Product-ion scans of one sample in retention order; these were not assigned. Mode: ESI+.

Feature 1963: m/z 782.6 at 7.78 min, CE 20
184.1 / 100
782.6 / 62

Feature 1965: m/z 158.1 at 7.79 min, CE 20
67.1 / 3
95.1 / 3
98.1 / 6
102.1 / 4
112.1 / 5
158.1 / 100

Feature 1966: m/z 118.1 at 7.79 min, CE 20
118.1 / 100

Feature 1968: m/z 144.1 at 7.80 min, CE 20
72.1 / 2
84.0 / 2
84.1 / 15
98.1 / 2
99.0 / 1
102.1 / 3
130.1 / 1
144.1 / 100

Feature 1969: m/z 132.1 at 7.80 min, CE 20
73.1 / 9
84.0 / 86
85.1 / 11
132.1 / 100

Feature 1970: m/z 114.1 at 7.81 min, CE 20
68.1 / 100

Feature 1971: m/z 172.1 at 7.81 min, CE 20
68.1 / 53
114.1 / 100

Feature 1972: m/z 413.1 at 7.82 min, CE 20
136.1 / 58
162.0 / 42
281.1 / 100

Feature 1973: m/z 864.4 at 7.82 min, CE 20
864.4 / 100

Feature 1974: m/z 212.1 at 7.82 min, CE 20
212.1 / 100

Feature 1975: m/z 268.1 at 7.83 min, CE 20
136.1 / 18
137.1 / 100
138.1 / 6

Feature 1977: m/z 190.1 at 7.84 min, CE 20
84.0 / 56
130.1 / 100

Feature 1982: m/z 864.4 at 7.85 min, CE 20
418.2 / 7
576.3 / 10
864.4 / 100

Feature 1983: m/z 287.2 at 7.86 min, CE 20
144.1 / 100
145.1 / 7

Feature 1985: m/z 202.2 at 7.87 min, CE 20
144.1 / 100
145.1 / 10

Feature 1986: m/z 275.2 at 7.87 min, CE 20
132.1 / 58
144.1 / 100

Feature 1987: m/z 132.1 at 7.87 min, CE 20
73.1 / 7
84.0 / 30
132.1 / 100

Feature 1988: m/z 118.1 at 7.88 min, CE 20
72.1 / 14
118.1 / 100

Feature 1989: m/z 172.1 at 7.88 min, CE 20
68.1 / 60
114.1 / 100

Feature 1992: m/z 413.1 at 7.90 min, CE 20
136.1 / 44
144.1 / 22
162.0 / 50
281.1 / 100

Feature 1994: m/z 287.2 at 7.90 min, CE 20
144.1 / 100
145.1 / 7

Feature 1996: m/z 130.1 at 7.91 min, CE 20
84.0 / 77
84.1 / 100
130.1 / 24

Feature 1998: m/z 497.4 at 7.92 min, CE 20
86.1 / 6
104.1 / 79
105.1 / 5
184.1 / 100
185.1 / 5
478.3 / 9
497.4 / 55

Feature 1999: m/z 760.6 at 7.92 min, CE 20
184.1 / 100
185.1 / 4
758.6 / 86
760.6 / 50

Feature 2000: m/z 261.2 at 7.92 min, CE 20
118.1 / 41
144.1 / 100

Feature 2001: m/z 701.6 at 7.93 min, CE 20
184.1 / 100
185.1 / 6
701.6 / 16

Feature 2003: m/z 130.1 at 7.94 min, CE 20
84.0 / 21
84.1 / 100
85.1 / 7
130.1 / 21

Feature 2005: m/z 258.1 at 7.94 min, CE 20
118.1 / 18
144.1 / 100

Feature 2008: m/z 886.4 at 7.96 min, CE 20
886.4 / 100

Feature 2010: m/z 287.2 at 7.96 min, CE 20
144.1 / 100
145.1 / 7

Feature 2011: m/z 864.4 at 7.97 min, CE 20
418.2 / 8
419.2 / 2
447.2 / 3
489.2 / 6
576.3 / 10
577.3 / 2
602.3 / 2
633.3 / 4
690.3 / 5
691.3 / 2
747.3 / 4
846.4 / 3
864.4 / 100

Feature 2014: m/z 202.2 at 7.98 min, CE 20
144.1 / 100
145.1 / 6

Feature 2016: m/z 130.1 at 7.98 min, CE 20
84.0 / 4
84.1 / 100
85.1 / 7
130.1 / 20

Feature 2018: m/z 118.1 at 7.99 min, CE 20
118.1 / 100

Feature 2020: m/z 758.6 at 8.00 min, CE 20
184.1 / 84
185.1 / 4
756.6 / 4
758.6 / 100

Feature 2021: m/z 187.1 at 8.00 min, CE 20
84.0 / 100
130.1 / 45

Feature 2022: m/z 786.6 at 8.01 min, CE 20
184.1 / 100
783.6 / 12
784.6 / 65
786.6 / 95

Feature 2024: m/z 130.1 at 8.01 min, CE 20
84.1 / 100
85.1 / 7
130.1 / 20

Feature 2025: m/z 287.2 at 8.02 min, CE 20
144.1 / 100
145.1 / 8

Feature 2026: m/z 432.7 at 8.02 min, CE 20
144.1 / 100

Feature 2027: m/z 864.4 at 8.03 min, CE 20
418.2 / 6
447.2 / 2
489.2 / 6
576.3 / 7
577.3 / 3
633.3 / 4
690.3 / 4
747.3 / 5
846.4 / 3
864.4 / 100

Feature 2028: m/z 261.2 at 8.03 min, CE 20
118.1 / 27
144.1 / 100
145.1 / 8

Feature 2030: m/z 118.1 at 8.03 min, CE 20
72.1 / 1
118.1 / 100

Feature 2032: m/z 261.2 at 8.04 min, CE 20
118.1 / 31
144.1 / 100
145.1 / 8

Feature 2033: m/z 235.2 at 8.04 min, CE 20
118.1 / 100
119.1 / 5

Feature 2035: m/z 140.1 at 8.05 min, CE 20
84.1 / 100

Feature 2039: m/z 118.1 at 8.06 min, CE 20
118.1 / 100

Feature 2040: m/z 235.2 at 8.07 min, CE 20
118.1 / 100
119.1 / 6

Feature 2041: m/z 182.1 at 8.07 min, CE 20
69.0 / 100

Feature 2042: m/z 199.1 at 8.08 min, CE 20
144.1 / 100

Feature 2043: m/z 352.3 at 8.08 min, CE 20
118.1 / 100
119.1 / 8
235.2 / 32

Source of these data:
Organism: Homo sapiens
Acquired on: Bruker Impact II QqTOF
Material: serum
Clinical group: decompensated NAFLD-related cirrhosis
Method: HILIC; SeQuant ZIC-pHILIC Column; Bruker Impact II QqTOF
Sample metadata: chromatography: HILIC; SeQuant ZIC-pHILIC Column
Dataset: Cirrhosis-related metabolomics study
Repository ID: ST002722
